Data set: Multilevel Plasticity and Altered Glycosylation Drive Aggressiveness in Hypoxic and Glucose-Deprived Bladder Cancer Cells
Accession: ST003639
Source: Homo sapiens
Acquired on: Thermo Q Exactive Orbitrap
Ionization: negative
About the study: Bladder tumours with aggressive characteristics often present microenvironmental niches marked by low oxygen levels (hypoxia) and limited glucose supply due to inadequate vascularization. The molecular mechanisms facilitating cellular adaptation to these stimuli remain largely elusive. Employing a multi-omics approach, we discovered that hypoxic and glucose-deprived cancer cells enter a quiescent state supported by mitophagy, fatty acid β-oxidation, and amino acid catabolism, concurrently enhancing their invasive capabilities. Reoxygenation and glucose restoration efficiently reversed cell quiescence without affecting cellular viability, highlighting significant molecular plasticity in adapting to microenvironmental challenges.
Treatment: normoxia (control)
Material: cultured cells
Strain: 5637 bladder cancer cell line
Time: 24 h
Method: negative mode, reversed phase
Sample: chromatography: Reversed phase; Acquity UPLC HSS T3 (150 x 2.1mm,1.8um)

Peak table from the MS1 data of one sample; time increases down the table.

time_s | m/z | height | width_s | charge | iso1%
650 | 309.154 | 5.0e4 | 30 | - | -
652 | 350.126 | 2.9e5 | 8 | - | -
652 | 146.015 | 6.5e4 | 20 | - | -
652 | 365.074 | 6.1e4 | 8 | - | -
652 | 223.799 | 5.8e4 | 62 | - | -
652 | 313.080 | 5.2e4 | 5 | - | -
652 | 225.796 | 4.0e4 | 31 | - | -
652 | 402.219 | 4.0e4 | 7 | - | -
653 | 242.177 | 2.8e5 | 7 | - | -
653 | 227.974 | 2.0e5 | 77 | - | -
654 | 293.250 | 7.9e4 | 9 | - | -
654 | 248.016 | 7.9e4 | 353 | - | -
654 | 118.022 | 5.2e4 | 25 | - | -
656 | 142.923 | 5.8e5 | 25 | - | -
656 | 247.989 | 4.4e4 | 9 | - | -
657 | 125.899 | 1.2e5 | 16 | - | -
657 | 134.904 | 1.1e5 | 11 | - | -
657 | 116.931 | 6.9e4 | 38 | - | -
657 | 485.284 | 5.6e4 | 58 | - | -
657 | 203.846 | 4.0e4 | 18 | - | -
658 | 243.900 | 2.4e5 | 63 | - | -
658 | 245.895 | 1.0e5 | 62 | - | -
658 | 144.902 | 5.3e4 | 13 | - | -
658 | 849.597 | 5.0e4 | 63 | - | -
660 | 235.989 | 4.7e5 | 25 | - | -
660 | 132.923 | 3.2e5 | 50 | - | -
660 | 113.925 | 3.0e5 | 45 | - | -
660 | 301.239 | 2.9e5 | 7 | - | -
660 | 159.919 | 2.4e5 | 28 | - | -
660 | 138.889 | 2.3e5 | 37 | - | -
660 | 169.928 | 1.9e5 | 60 | - | -
660 | 194.856 | 1.8e5 | 8 | - | -
660 | 351.222 | 1.6e5 | 5 | - | -
660 | 132.031 | 1.5e5 | 332 | - | -
660 | 156.980 | 1.5e5 | 50 | - | -
660 | 340.212 | 1.5e5 | 5 | - | -
660 | 235.996 | 1.4e5 | 375 | - | -
660 | 169.877 | 1.1e5 | 30 | - | -
660 | 439.230 | 9.9e4 | 7 | - | -
660 | 201.906 | 9.8e4 | 56 | - | -
660 | 124.983 | 9.1e4 | 8 | - | -
660 | 98.615 | 8.1e4 | 9 | - | -
660 | 141.932 | 7.4e4 | 42 | - | -
660 | 200.859 | 5.3e4 | 31 | - | -
660 | 93.020 | 5.1e4 | 37 | - | -
660 | 98.614 | 5.0e4 | 9 | - | -
660 | 112.014 | 4.1e4 | 21 | - | -
661 | 100.933 | 5.0e5 | 41 | - | -
661 | 162.913 | 4.8e5 | 25 | 1 | 13
661 | 114.933 | 4.5e5 | 46 | - | -
661 | 115.003 | 3.2e5 | 95 | - | -
661 | 196.853 | 1.7e5 | 45 | - | -
661 | 163.911 | 1.1e5 | 20 | - | -
661 | 598.519 | 9.4e4 | 22 | - | -
661 | 262.010 | 8.9e4 | 50 | - | -
661 | 157.954 | 8.2e4 | 12 | - | -
661 | 151.006 | 7.7e4 | 61 | - | -
661 | 161.058 | 7.6e4 | 74 | - | -
661 | 198.851 | 7.3e4 | 13 | - | -
661 | 299.160 | 7.0e4 | 14 | - | -
661 | 167.001 | 6.6e4 | 55 | - | -
661 | 164.986 | 5.4e4 | 55 | - | -
661 | 185.058 | 5.2e4 | 48 | - | -
661 | 101.933 | 5.2e4 | 37 | - | -
661 | 122.035 | 5.0e4 | 48 | - | -
661 | 237.081 | 4.9e4 | 10 | - | -
661 | 150.042 | 4.8e4 | 14 | - | -
661 | 144.964 | 4.7e4 | 28 | - | -
661 | 134.035 | 4.7e4 | 112 | - | -
661 | 188.032 | 4.4e4 | 20 | - | -
661 | 348.945 | 4.2e4 | 13 | - | -
661 | 224.804 | 3.9e4 | 12 | - | -
662 | 134.911 | 6.2e4 | 18 | - | -
662 | 134.877 | 5.6e4 | 14 | - | -
662 | 112.972 | 3.9e4 | 14 | - | -
663 | 134.898 | 1.2e5 | 41 | - | -
663 | 199.014 | 7.0e4 | 173 | - | -
663 | 403.265 | 6.4e4 | 5 | - | -
665 | 115.922 | 5.7e4 | 17 | - | -
665 | 185.082 | 4.5e4 | 14 | - | -
666 | 216.854 | 1.1e5 | 41 | - | -
666 | 468.974 | 5.6e4 | 6 | - | -
666 | 118.019 | 4.6e4 | 6 | - | -
666 | 138.970 | 3.9e4 | 12 | - | -
667 | 113.988 | 3.6e5 | 95 | - | -
667 | 125.899 | 1.1e5 | 9 | - | -
669 | 151.026 | 2.0e5 | 395 | - | -
669 | 562.361 | 1.6e5 | 5 | - | -
669 | 149.010 | 6.5e4 | 72 | - | -
669 | 195.033 | 5.6e4 | 43 | - | -
669 | 202.952 | 4.9e4 | 60 | - | -
670 | 327.255 | 3.7e5 | 7 | - | -
670 | 317.226 | 2.2e5 | 7 | - | -
670 | 362.256 | 1.5e5 | 10 | - | -
670 | 136.898 | 1.4e5 | 14 | - | -
670 | 366.227 | 7.2e4 | 5 | - | -
670 | 146.971 | 6.9e4 | 31 | - | -
670 | 358.974 | 4.0e4 | 9 | - | -
670 | 146.987 | 3.9e4 | 21 | - | -
671 | 299.260 | 6.1e5 | 12 | 1 | 21
